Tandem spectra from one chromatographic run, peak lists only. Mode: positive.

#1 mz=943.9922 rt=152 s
104.106(12), 246.937(9)
392.240(9), 422.116(11)
432.975(9), 433.481(10)
439.066(10), 636.344(9)
661.009(11), 943.995(100)

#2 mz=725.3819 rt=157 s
86.096(25), 130.063(46)
173.123(26), 270.194(25)
285.132(27), 480.748(46)
578.054(27), 594.293(27)
627.168(25), 725.383(100)

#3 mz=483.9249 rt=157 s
86.096(100), 87.098(22)
130.067(10), 132.082(25)
132.100(68), 133.095(10)
159.090(31), 259.129(12)
275.005(12), 480.309(10)

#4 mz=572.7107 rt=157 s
155.080(28), 169.132(35)
173.127(31), 183.111(21)
201.123(93), 454.471(18)
509.280(22), 514.119(19)
569.318(100), 570.320(59)

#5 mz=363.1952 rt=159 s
86.095(100), 110.069(26)
117.059(20), 132.077(18)
132.101(61), 159.091(70)
166.058(23), 261.090(20)
302.164(24), 344.177(19)

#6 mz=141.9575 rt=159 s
85.029(100), 96.997(15)
97.993(20), 99.080(14)
123.077(10), 125.059(13)
130.984(16)

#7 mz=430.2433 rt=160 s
122.098(8), 123.117(9)
159.064(22), 216.120(71)
217.131(14), 267.951(9)
313.983(9), 336.965(8)
428.238(9), 430.245(100)

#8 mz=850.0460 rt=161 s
257.953(8), 565.841(9)
673.166(9), 734.258(9)
795.179(9), 808.003(100)
809.006(16), 810.017(12)
847.107(11), 850.049(15)

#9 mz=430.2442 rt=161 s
123.119(13), 159.065(25)
176.093(6), 216.122(63)
217.129(16), 234.029(6)
236.014(6), 242.139(10)
310.048(6), 430.246(100)

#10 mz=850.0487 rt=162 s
175.993(11), 247.934(11)
348.936(11), 375.057(9)
452.938(12), 563.957(11)
603.790(8), 808.001(100)
809.005(22), 850.047(12)

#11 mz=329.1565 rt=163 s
86.029(10), 112.028(9)
137.051(8), 161.022(8)
177.085(9), 201.074(9)
255.114(9), 257.039(8)
259.081(9), 329.158(100)

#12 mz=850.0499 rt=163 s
258.969(11), 322.933(13)
367.936(11), 385.029(16)
557.278(11), 675.979(22)
698.709(16), 807.996(100)
809.008(20), 850.059(18)

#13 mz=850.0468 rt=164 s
370.974(10), 393.812(10)
430.249(10), 563.960(9)
675.973(10), 737.883(9)
807.923(10), 808.002(100)
809.012(23), 850.050(28)

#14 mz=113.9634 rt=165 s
88.022(17), 90.947(7)
113.964(100)

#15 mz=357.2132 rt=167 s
102.089(17), 123.118(46)
143.091(50), 202.108(29)
216.122(26), 217.130(14)
250.151(74), 250.205(14)
313.091(12), 357.215(100)

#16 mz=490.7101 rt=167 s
110.071(19), 130.066(12)
185.025(8), 278.039(9)
296.145(12), 314.066(8)
334.119(15), 419.667(7)
487.498(8), 490.713(100)

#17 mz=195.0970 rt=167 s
113.966(53), 125.081(53)
126.970(71), 131.976(76)
135.045(51), 138.066(60)
149.985(65), 172.947(49)
176.045(100), 189.034(51)

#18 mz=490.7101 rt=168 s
110.070(10), 130.067(12)
238.047(9), 242.045(9)
251.131(8), 296.149(15)
319.160(11), 334.108(10)
363.133(10), 490.710(100)

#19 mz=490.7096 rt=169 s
91.053(17), 152.042(15)
159.090(20), 263.064(14)
334.116(13), 411.170(14)
434.662(12), 459.282(15)
482.725(12), 490.711(100)

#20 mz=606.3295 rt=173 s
86.096(14), 159.088(10)
204.125(8), 225.170(9)
242.196(12), 347.694(8)
405.204(11), 475.227(11)
540.788(11), 606.327(100)

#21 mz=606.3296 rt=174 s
159.091(10), 224.108(10)
225.173(10), 263.140(11)
370.688(10), 447.731(9)
475.742(9), 531.779(9)
540.783(9), 606.332(100)

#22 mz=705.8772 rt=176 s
155.080(52), 173.128(75)
201.123(100), 455.754(41)
519.788(38), 567.995(85)
568.322(34), 568.663(69)
594.647(40), 703.890(48)

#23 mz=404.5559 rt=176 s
86.096(100), 132.097(23)
166.943(20), 177.005(19)
188.084(21), 225.169(19)
339.047(42), 339.140(22)
348.192(23), 376.925(27)

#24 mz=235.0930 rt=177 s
118.078(12), 119.000(10)
119.083(10), 134.097(100)
145.089(9), 151.058(19)
192.085(45), 213.003(11)
218.127(10), 235.094(27)

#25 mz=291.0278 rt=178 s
120.955(8), 146.016(10)
149.061(9), 162.081(12)
171.058(9), 211.078(9)
229.222(9), 239.011(9)
242.140(9), 291.026(100)

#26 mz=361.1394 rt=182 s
199.084(11), 210.132(13)
211.122(27), 241.103(19)
299.139(100), 300.143(13)
303.137(13), 325.113(18)
343.134(32), 359.216(16)

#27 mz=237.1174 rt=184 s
120.040(55), 137.084(36)
144.010(46), 144.960(60)
156.928(31), 177.090(31)
191.118(100), 194.089(29)
213.923(35), 219.098(36)

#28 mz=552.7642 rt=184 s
86.096(100), 115.959(58)
133.969(29), 250.911(20)
296.152(24), 320.151(32)
400.046(20), 478.203(33)
507.501(21), 526.987(39)

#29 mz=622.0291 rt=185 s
164.959(5), 246.921(5)
290.929(5), 332.943(6)
333.949(7), 393.971(11)
477.991(6), 540.008(14)
558.028(4), 622.031(100)

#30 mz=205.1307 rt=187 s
84.956(9), 117.070(11)
118.060(15), 122.008(11)
163.036(13), 163.115(10)
178.099(12), 178.115(11)
181.074(9), 205.134(100)

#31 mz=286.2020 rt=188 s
80.944(8), 85.028(53)
107.083(10), 162.108(10)
163.030(7), 170.994(10)
172.986(10), 209.049(8)
263.005(8), 286.202(100)

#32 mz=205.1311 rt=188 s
147.100(3), 162.999(2)
163.108(4), 172.198(4)
175.073(2), 178.118(17)
179.120(3), 187.092(5)
190.079(4), 205.132(100)

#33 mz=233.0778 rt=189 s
99.987(7), 101.060(18)
133.066(8), 159.120(6)
178.965(6), 193.000(6)
208.979(6), 215.031(7)
230.961(7), 233.080(100)

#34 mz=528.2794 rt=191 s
86.096(100), 132.101(36)
166.059(18), 245.186(36)
251.149(33), 296.150(27)
437.227(34), 453.732(35)
462.738(16), 528.276(22)

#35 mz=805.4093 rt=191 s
213.883(24), 234.987(21)
239.089(22), 316.132(25)
357.142(17), 367.905(18)
588.995(20), 674.319(18)
676.135(19), 805.407(100)

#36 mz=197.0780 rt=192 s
81.069(25), 114.997(18)
115.958(11), 123.075(17)
134.091(21), 139.064(14)
153.049(24), 181.120(12)
193.006(15), 197.077(100)

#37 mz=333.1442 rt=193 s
138.055(13), 175.091(19)
187.093(10), 188.072(15)
191.082(19), 215.118(15)
216.103(31), 297.116(14)
331.205(34), 333.146(100)

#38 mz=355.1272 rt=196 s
123.042(12), 138.058(56)
139.058(21), 170.027(28)
177.059(12), 267.008(11)
323.094(27), 339.176(23)
353.198(19), 355.128(100)

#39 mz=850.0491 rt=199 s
212.916(30), 269.994(10)
275.976(12), 359.950(14)
477.091(11), 543.950(12)
807.949(17), 808.000(100)
809.007(17), 850.052(18)

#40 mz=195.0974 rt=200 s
121.086(13), 133.921(16)
135.040(18), 136.047(15)
140.129(17), 171.019(14)
172.919(17), 177.058(25)
186.989(13), 195.100(100)

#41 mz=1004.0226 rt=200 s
331.873(13), 433.009(12)
519.658(10), 532.972(11)
729.852(14), 745.912(11)
789.977(12), 873.093(12)
943.992(100), 944.987(15)

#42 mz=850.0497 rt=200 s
256.964(12), 297.929(16)
319.939(13), 343.189(14)
490.980(10), 675.980(14)
676.987(11), 807.998(100)
809.007(35), 813.373(11)

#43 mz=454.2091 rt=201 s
86.095(22), 131.048(11)
142.941(9), 198.073(10)
278.174(100), 279.177(14)
400.949(9), 425.144(10)
437.116(8), 454.205(16)

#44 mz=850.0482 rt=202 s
140.903(7), 227.071(7)
337.943(10), 338.399(9)
575.681(10), 807.833(8)
808.000(100), 809.000(15)
827.782(8), 850.051(24)

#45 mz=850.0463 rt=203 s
132.996(20), 227.924(13)
239.101(14), 321.958(13)
475.090(19), 587.914(17)
675.964(15), 697.329(14)
808.006(100), 808.984(18)

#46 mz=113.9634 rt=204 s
90.949(10), 113.963(100)

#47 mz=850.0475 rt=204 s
255.121(8), 296.976(8)
302.877(8), 449.127(8)
675.981(13), 691.049(8)
714.043(8), 807.997(100)
809.010(21), 850.041(23)

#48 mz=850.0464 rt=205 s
192.882(9), 445.206(10)
469.958(12), 655.972(10)
675.982(15), 710.847(10)
808.006(100), 809.022(13)
809.995(15), 850.047(25)

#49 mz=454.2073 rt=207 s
86.097(11), 119.089(9)
137.057(10), 142.991(9)
143.094(9), 278.177(100)
279.185(16), 327.231(8)
435.167(13), 454.213(12)

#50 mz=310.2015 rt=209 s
85.065(12), 145.046(17)
176.122(13), 237.085(16)
251.131(28), 268.806(13)
283.947(13), 295.191(15)
298.676(16), 310.202(100)

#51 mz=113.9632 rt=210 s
90.945(9), 113.963(100)

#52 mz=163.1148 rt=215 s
75.024(13), 84.957(9)
99.059(9), 122.022(13)
139.039(9), 146.045(10)
146.998(15), 149.064(9)
163.115(100)

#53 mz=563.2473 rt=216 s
142.073(22), 147.119(21)
199.024(22), 215.035(20)
279.085(19), 387.214(73)
436.820(19), 534.518(26)
538.164(22), 563.248(100)

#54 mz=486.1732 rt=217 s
99.043(9), 115.075(9)
273.139(9), 288.921(9)
290.167(9), 310.144(100)
311.150(17), 312.137(15)
328.151(14), 486.171(27)

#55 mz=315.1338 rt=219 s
187.059(17), 227.117(76)
228.119(25), 255.117(61)
256.120(17), 269.131(41)
287.136(100), 290.156(22)
297.125(75), 315.130(81)

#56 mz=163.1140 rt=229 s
75.026(17), 100.060(14)
102.970(11), 107.056(11)
134.102(20), 134.977(16)
141.990(20), 146.060(12)
148.032(14), 163.114(100)

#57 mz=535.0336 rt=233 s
144.080(10), 183.949(21)
188.077(29), 235.945(7)
260.988(8), 293.958(8)
302.989(68), 303.993(14)
348.973(34), 535.035(100)

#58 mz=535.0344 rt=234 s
183.952(11), 188.073(22)
278.984(7), 301.981(21)
302.990(60), 303.985(16)
319.993(15), 348.977(24)
533.039(17), 535.033(100)

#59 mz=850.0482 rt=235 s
181.957(8), 196.946(7)
404.899(8), 445.174(8)
475.901(7), 531.134(8)
801.396(11), 808.002(100)
809.030(10), 850.051(20)

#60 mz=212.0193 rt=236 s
97.067(13), 126.995(31)
135.016(15), 165.890(12)
165.977(38), 167.995(97)
175.072(13), 194.010(53)
195.908(12), 212.021(100)

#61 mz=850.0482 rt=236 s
164.962(11), 199.120(13)
227.925(10), 299.927(16)
326.895(13), 350.908(10)
714.945(11), 808.000(100)
808.432(10), 808.992(22)

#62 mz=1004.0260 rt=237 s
224.116(18), 231.154(14)
422.257(19), 607.088(14)
725.892(18), 834.038(17)
926.472(14), 943.991(100)
945.006(18), 999.135(20)

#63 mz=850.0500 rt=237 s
211.913(10), 268.123(11)
317.938(14), 388.980(19)
431.950(10), 675.989(12)
807.914(15), 807.996(100)
810.027(11), 847.447(12)

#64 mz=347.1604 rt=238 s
157.035(6), 173.102(6)
215.115(100), 231.060(6)
269.128(11), 286.125(6)
315.133(23), 329.215(6)
331.224(7), 347.162(88)

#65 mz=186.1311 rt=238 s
84.960(29), 116.948(20)
125.989(37), 127.090(23)
130.947(20), 140.025(31)
153.892(20), 163.116(100)
163.945(20), 181.124(25)

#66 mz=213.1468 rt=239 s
126.984(6), 143.995(18)
149.866(9), 167.137(7)
172.951(6), 189.000(7)
194.126(7), 195.139(11)
200.080(6), 213.145(100)

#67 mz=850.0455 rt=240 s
158.023(13), 169.017(12)
227.924(25), 248.918(21)
362.168(15), 453.184(16)
501.028(13), 807.996(100)
809.011(20), 850.045(22)

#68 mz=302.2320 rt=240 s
85.027(76), 127.036(24)
137.001(14), 140.059(17)
174.101(21), 183.040(16)
187.073(16), 243.157(15)
280.075(14), 302.233(100)

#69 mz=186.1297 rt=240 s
75.029(18), 84.961(38)
134.960(16), 145.956(16)
149.009(14), 163.025(17)
163.114(100), 164.115(17)
181.126(38), 186.126(17)

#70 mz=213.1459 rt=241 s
97.063(9), 123.081(9)
132.068(9), 139.074(18)
143.997(9), 150.058(8)
152.087(12), 171.017(8)
181.082(8), 213.144(100)

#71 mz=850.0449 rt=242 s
212.918(11), 288.000(15)
523.949(10), 675.981(9)
792.163(10), 808.003(100)
809.003(17), 810.015(12)
848.080(11), 850.048(19)

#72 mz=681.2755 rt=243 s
239.115(17), 299.142(94)
300.144(24), 301.155(24)
339.135(20), 369.149(27)
370.156(21), 429.165(100)
430.188(26), 649.238(17)

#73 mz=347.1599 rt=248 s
115.038(41), 175.094(26)
190.086(38), 215.114(25)
216.099(31), 224.103(28)
231.112(42), 329.153(42)
345.225(32), 347.163(100)

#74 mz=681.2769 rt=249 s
224.107(10), 271.145(10)
285.124(16), 299.138(100)
300.139(28), 301.141(11)
365.151(11), 411.155(15)
429.165(87), 430.169(20)

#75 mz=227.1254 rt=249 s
119.087(12), 128.948(10)
161.011(8), 163.068(11)
167.022(10), 168.993(9)
185.093(19), 206.972(10)
209.116(7), 227.125(100)

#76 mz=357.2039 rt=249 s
93.071(13), 123.077(17)
149.095(14), 169.097(14)
185.022(13), 196.019(12)
255.087(19), 276.055(14)
331.159(14), 357.199(100)

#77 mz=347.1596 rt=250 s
117.066(20), 148.075(25)
156.056(19), 191.117(22)
216.107(20), 231.113(52)
305.149(24), 315.131(57)
329.152(53), 347.162(100)

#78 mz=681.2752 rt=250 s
170.067(13), 299.139(100)
300.140(63), 379.130(16)
399.249(12), 422.831(13)
429.169(47), 500.873(13)
568.536(14), 646.447(12)

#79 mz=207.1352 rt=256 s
120.038(9), 132.088(9)
143.992(15), 145.101(9)
167.035(13), 182.126(12)
183.025(9), 184.977(9)
205.160(10), 207.134(100)

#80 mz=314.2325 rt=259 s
80.948(9), 85.028(44)
135.117(13), 157.043(9)
174.090(10), 212.943(9)
227.111(12), 256.154(9)
256.266(9), 314.236(100)

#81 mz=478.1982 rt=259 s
84.086(15), 187.081(13)
195.102(15), 225.121(14)
267.115(13), 285.133(13)
318.160(28), 335.148(14)
374.969(15), 478.194(100)

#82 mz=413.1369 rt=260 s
130.073(8), 142.938(100)
144.093(14), 144.935(11)
253.192(12), 254.194(15)
271.205(9), 296.099(11)
338.420(8), 413.142(26)

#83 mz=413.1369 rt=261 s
97.062(6), 142.937(100)
160.945(6), 162.968(5)
198.134(13), 213.159(5)
233.189(4), 254.200(15)
272.211(7), 386.770(5)

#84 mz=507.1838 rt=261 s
113.961(26), 172.941(27)
271.204(54), 310.157(28)
343.144(28), 344.143(25)
345.171(28), 415.669(26)
443.140(100), 461.156(29)

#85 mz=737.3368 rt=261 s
121.098(15), 137.095(13)
161.133(14), 214.094(13)
225.164(15), 253.193(44)
271.205(100), 351.156(16)
352.156(16), 369.173(16)

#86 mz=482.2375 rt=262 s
123.045(16), 151.070(13)
163.074(14), 185.027(9)
289.177(17), 306.206(100)
307.211(30), 308.219(13)
330.912(10), 479.208(9)

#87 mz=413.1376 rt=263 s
142.938(100), 144.935(23)
149.130(14), 160.949(19)
247.060(14), 253.194(27)
272.206(21), 293.192(13)
295.190(14), 411.209(15)

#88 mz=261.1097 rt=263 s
107.089(7), 110.097(12)
123.042(10), 151.075(13)
193.992(11), 203.097(9)
216.981(8), 224.155(10)
235.085(11), 261.106(100)

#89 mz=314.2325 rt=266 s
85.028(27), 135.119(2)
158.021(3), 195.066(2)
201.059(3), 255.162(4)
256.171(2), 272.020(2)
291.154(3), 314.235(100)

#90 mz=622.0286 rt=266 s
229.919(7), 289.940(5)
309.255(7), 312.952(5)
325.111(6), 448.311(9)
475.995(7), 540.009(12)
558.017(11), 622.031(100)

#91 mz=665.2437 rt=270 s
101.021(15), 205.095(18)
233.091(28), 269.085(16)
315.099(46), 315.131(100)
316.134(25), 333.108(85)
443.136(21), 461.156(16)

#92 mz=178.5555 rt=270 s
81.032(46), 111.970(36)
119.026(59), 121.027(46)
123.046(36), 128.029(54)
139.038(41), 145.004(41)
153.051(64), 163.073(100)

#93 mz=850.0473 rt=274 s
219.068(8), 269.124(9)
298.119(9), 451.948(9)
543.464(8), 655.987(9)
665.370(10), 807.999(100)
846.061(11), 850.041(14)

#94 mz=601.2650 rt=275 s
184.073(61), 225.105(13)
292.920(9), 299.139(100)
301.156(12), 304.139(12)
543.117(9), 564.271(21)
582.320(25), 599.255(9)

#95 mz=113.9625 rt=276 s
90.947(17), 113.963(100)

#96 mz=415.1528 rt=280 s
142.940(100), 147.111(20)
160.953(34), 171.014(20)
220.086(20), 233.188(20)
307.160(20), 321.252(25)
339.266(24), 354.181(23)

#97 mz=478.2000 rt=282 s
142.027(17), 207.140(21)
318.161(27), 332.002(17)
337.288(17), 342.142(20)
361.157(20), 363.029(23)
450.198(19), 478.197(100)

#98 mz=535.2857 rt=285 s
158.912(19), 299.144(18)
305.115(18), 359.257(100)
361.229(41), 442.221(22)
471.167(19), 495.146(21)
532.764(20), 535.279(60)

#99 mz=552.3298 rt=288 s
104.107(49), 184.073(100)
347.182(12), 357.285(15)
454.293(27), 455.325(15)
498.484(18), 526.988(22)
534.309(18), 552.334(100)

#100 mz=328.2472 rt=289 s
85.028(52), 129.079(3)
144.108(5), 148.088(4)
223.018(6), 259.206(4)
264.987(4), 269.114(3)
320.014(5), 328.249(100)

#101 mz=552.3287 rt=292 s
104.105(54), 115.955(11)
184.073(100), 189.096(12)
357.280(19), 453.237(11)
470.981(10), 482.975(11)
526.988(11), 552.333(51)

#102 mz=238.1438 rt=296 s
95.076(4), 133.070(5)
146.102(5), 150.133(5)
178.122(62), 179.126(6)
192.953(5), 193.159(8)
202.973(4), 238.145(100)

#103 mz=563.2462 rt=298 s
118.990(8), 126.015(7)
230.831(7), 332.955(7)
387.213(100), 388.221(11)
388.299(7), 471.652(7)
533.937(7), 563.253(66)

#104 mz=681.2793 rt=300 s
86.098(14), 271.141(17)
299.140(100), 300.146(19)
301.155(18), 429.165(72)
539.272(14), 553.598(16)
665.721(16), 679.272(17)

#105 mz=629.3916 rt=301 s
299.144(35), 381.315(100)
382.322(27), 399.321(100)
400.326(60), 417.336(79)
418.338(37), 453.363(28)
575.362(35), 625.613(22)

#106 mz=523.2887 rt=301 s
195.133(16), 345.246(28)
347.253(100), 348.253(37)
442.665(17), 498.487(16)
498.999(16), 507.504(17)
521.276(92), 523.294(98)

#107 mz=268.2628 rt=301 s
84.959(19), 95.082(17)
110.906(16), 134.106(22)
163.148(17), 170.154(16)
209.063(18), 226.246(39)
233.036(21), 268.266(100)

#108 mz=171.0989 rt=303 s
84.955(8), 95.050(16)
111.043(8), 118.999(11)
125.134(8), 131.931(7)
149.937(11), 153.094(8)
165.005(12), 171.099(100)

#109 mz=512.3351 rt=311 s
86.097(2), 104.106(18)
124.998(3), 166.061(2)
184.073(51), 185.074(2)
258.109(2), 494.321(3)
495.319(2), 512.337(100)

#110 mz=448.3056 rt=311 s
145.096(14), 147.117(9)
149.134(9), 309.256(27)
310.270(14), 355.261(23)
373.267(16), 430.272(12)
431.303(17), 448.308(100)

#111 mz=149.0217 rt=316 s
106.993(29), 108.080(13)
115.031(15), 132.001(26)
149.023(100)

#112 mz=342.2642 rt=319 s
85.029(44), 97.098(10)
145.067(10), 201.024(9)
217.112(9), 240.233(45)
279.097(10), 283.190(16)
327.208(9), 342.259(100)

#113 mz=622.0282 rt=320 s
287.946(4), 331.954(6)
351.962(5), 475.997(5)
540.008(12), 558.014(8)
617.862(5), 618.692(4)
619.244(4), 622.028(100)

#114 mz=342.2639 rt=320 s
85.027(29), 109.100(4)
157.046(7), 181.160(7)
209.075(7), 240.232(30)
241.239(8), 283.192(12)
340.131(4), 342.265(100)

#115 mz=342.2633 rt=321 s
85.027(39), 109.101(7)
144.098(9), 172.120(3)
181.159(6), 240.234(12)
279.112(4), 283.191(9)
284.201(3), 342.265(100)

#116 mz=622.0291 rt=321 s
186.964(5), 229.923(5)
243.938(6), 287.944(5)
330.949(4), 445.323(13)
455.985(7), 540.005(6)
558.019(10), 622.030(100)

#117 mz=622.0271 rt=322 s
248.914(8), 287.201(5)
289.942(6), 290.004(5)
351.956(7), 445.387(6)
540.007(21), 558.010(8)
619.269(6), 622.032(100)

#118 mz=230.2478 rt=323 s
92.898(10), 123.013(10)
149.938(7), 150.079(10)
171.139(9), 173.069(8)
203.107(10), 212.240(11)
213.226(8), 230.249(100)

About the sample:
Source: Homo sapiens
Mass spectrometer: maXis 4G
Preparation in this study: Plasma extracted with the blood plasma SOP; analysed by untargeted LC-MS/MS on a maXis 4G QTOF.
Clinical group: liver cirrhosis
Material: blood plasma
Study: Nobel twin study blood plasma
Tags: blood, serum, twins, NAFLD, Cirrhosis
